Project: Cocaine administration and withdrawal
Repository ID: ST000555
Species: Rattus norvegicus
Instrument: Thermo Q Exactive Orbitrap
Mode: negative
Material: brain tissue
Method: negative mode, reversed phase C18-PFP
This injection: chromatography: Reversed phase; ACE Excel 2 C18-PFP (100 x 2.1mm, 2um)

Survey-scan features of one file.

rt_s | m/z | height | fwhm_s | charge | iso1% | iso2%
79 | 245.2 | 3.0e4 | 2 | 1 | 14 | -
79 | 466.0 | 1.4e4 | 2 | 1 | 24 | -
79 | 277.1 | 7.0e3 | 3 | - | - | -
79 | 485.0 | 8.2e3 | 2 | - | - | -
80 | 181.1 | 3.4e4 | 2 | 1 | 16 | -
80 | 461.2 | 1.2e4 | 2 | 1 | 30 | -
80 | 230.2 | 1.1e4 | 2 | - | - | -
80 | 396.2 | 6.9e3 | 3 | - | - | -
81 | 149.0 | 2.5e4 | 2 | 1 | 6 | -
81 | 335.1 | 2.1e4 | 2 | 1 | 34 | -
81 | 575.2 | 1.9e4 | 4 | 1 | 31 | 10
81 | 413.2 | 6.2e3 | 2 | 1 | 28 | -
81 | 337.1 | 1.5e4 | 2 | 1 | 16 | -
82 | 398.1 | 2.3e4 | 2 | 1 | 21 | -
82 | 137.0 | 7.5e3 | 2 | - | - | -
82 | 499.3 | 7.2e3 | 2 | - | - | -
82 | 215.2 | 5.8e3 | 2 | - | - | -
82 | 656.3 | 2.7e4 | 2 | - | - | -
82 | 273.2 | 1.7e4 | 2 | - | - | -
82 | 491.2 | 7.4e3 | 3 | - | - | -
83 | 385.2 | 3.1e4 | 1 | - | - | -
83 | 370.1 | 2.0e4 | 2 | 1 | 21 | 11
83 | 473.2 | 1.2e4 | 3 | - | - | -
83 | 364.2 | 7.8e3 | 2 | - | - | -
83 | 802.8 | 2.5e4 | 1 | - | - | -
83 | 841.3 | 1.8e4 | 3 | 1 | 15 | 7
83 | 515.1 | 1.1e4 | 2 | 1 | 28 | -
83 | 379.2 | 7.6e3 | 2 | - | - | -
83 | 902.5 | 6.4e3 | 1 | - | - | -
83 | 272.2 | 6.3e3 | 5 | - | - | -
83 | 930.0 | 6.0e3 | 3 | - | - | -
84 | 224.1 | 1.8e4 | 2 | - | - | -
84 | 503.1 | 1.2e4 | 2 | - | - | -
84 | 623.1 | 9.7e3 | 2 | - | - | -
84 | 148.1 | 8.9e3 | 2 | - | - | -
84 | 922.6 | 6.7e3 | 2 | 1 | 43 | -
84 | 401.2 | 3.1e4 | 2 | 1 | 28 | -
84 | 188.1 | 1.7e4 | 2 | 1 | 18 | -
84 | 116.0 | 1.2e4 | 2 | - | - | -
84 | 661.9 | 1.0e4 | 1 | - | - | -
84 | 581.3 | 8.7e3 | 4 | 1 | 47 | -
84 | 922.1 | 7.4e3 | 2 | - | - | -
84 | 957.7 | 6.9e3 | 2 | - | - | -
84 | 858.0 | 6.5e3 | 1 | 1 | 49 | -
85 | 274.1 | 2.0e4 | 2 | - | - | -
85 | 358.3 | 1.2e4 | 2 | 1 | 32 | -
85 | 538.5 | 8.2e3 | 3 | - | - | -
85 | 504.1 | 6.9e3 | 3 | 1 | 32 | -
86 | 521.3 | 1.9e4 | 2 | - | - | -
86 | 225.1 | 1.1e4 | 2 | - | - | -
86 | 440.2 | 1.0e4 | 2 | 1 | 36 | 17
86 | 469.1 | 9.0e3 | 1 | - | - | -
86 | 472.3 | 7.6e3 | 3 | - | - | -
86 | 546.2 | 7.3e3 | 2 | 1 | 48 | -
86 | 495.1 | 2.3e4 | 2 | 1 | 25 | -
86 | 387.2 | 1.2e4 | 2 | - | - | -
86 | 149.0 | 1.0e4 | 2 | - | - | -
86 | 511.1 | 7.7e3 | 2 | 1 | 39 | -
86 | 314.1 | 6.7e3 | 2 | - | - | -
86 | 520.0 | 6.3e3 | 3 | - | - | -
86 | 200.1 | 6.0e3 | 2 | - | - | -
86 | 362.2 | 6.0e3 | 2 | - | - | -
86 | 360.2 | 6.0e3 | 2 | 1 | 38 | -
86 | 269.1 | 5.7e3 | 2 | - | - | -
86 | 341.0 | 2.3e4 | 2 | - | - | -
86 | 155.1 | 1.3e4 | 2 | - | - | -
86 | 587.3 | 1.3e4 | 2 | - | - | -
86 | 370.2 | 8.2e3 | 2 | - | - | -
86 | 264.1 | 7.9e3 | 2 | 1 | 18 | -
86 | 648.0 | 6.9e3 | 2 | - | - | -
86 | 313.2 | 5.8e3 | 2 | - | - | -
87 | 386.3 | 1.8e4 | 2 | - | - | -
87 | 482.0 | 1.5e4 | 2 | 1 | 16 | -
87 | 238.1 | 7.6e3 | 2 | - | - | -
87 | 306.1 | 7.2e3 | 2 | - | - | -
87 | 494.0 | 7.0e3 | 2 | - | - | -
87 | 422.2 | 6.1e3 | 3 | - | - | -
87 | 417.2 | 5.9e3 | 1 | - | - | -
87 | 201.2 | 5.9e3 | 2 | - | - | -
87 | 381.2 | 3.8e4 | 2 | 1 | 23 | 6
87 | 298.1 | 1.5e4 | 2 | 1 | 34 | -
87 | 461.3 | 1.4e4 | 2 | - | - | -
87 | 342.0 | 1.2e4 | 2 | 1 | 35 | -
87 | 404.2 | 1.0e4 | 2 | - | - | -
87 | 398.0 | 1.0e4 | 2 | - | - | -
87 | 586.0 | 6.4e3 | 2 | - | - | -
87 | 371.2 | 6.3e3 | 3 | - | - | -
87 | 528.8 | 2.4e4 | 2 | 1 | 41 | 18
87 | 561.0 | 1.1e4 | 1 | 1 | 28 | -
87 | 553.3 | 9.2e3 | 2 | - | - | -
88 | 380.2 | 2.2e4 | 2 | - | - | -
88 | 146.2 | 1.3e4 | 2 | - | - | -
88 | 316.1 | 1.1e4 | 2 | - | - | -
88 | 563.1 | 9.2e3 | 2 | 1 | 46 | -
88 | 459.2 | 8.3e3 | 2 | 1 | 30 | -
88 | 88.1 | 8.1e3 | 2 | - | - | -
88 | 302.0 | 7.1e3 | 3 | - | - | -
88 | 476.2 | 2.4e4 | 3 | 1 | 28 | 16
88 | 116.1 | 1.4e4 | 2 | - | - | -
88 | 346.1 | 8.8e3 | 5 | - | - | -
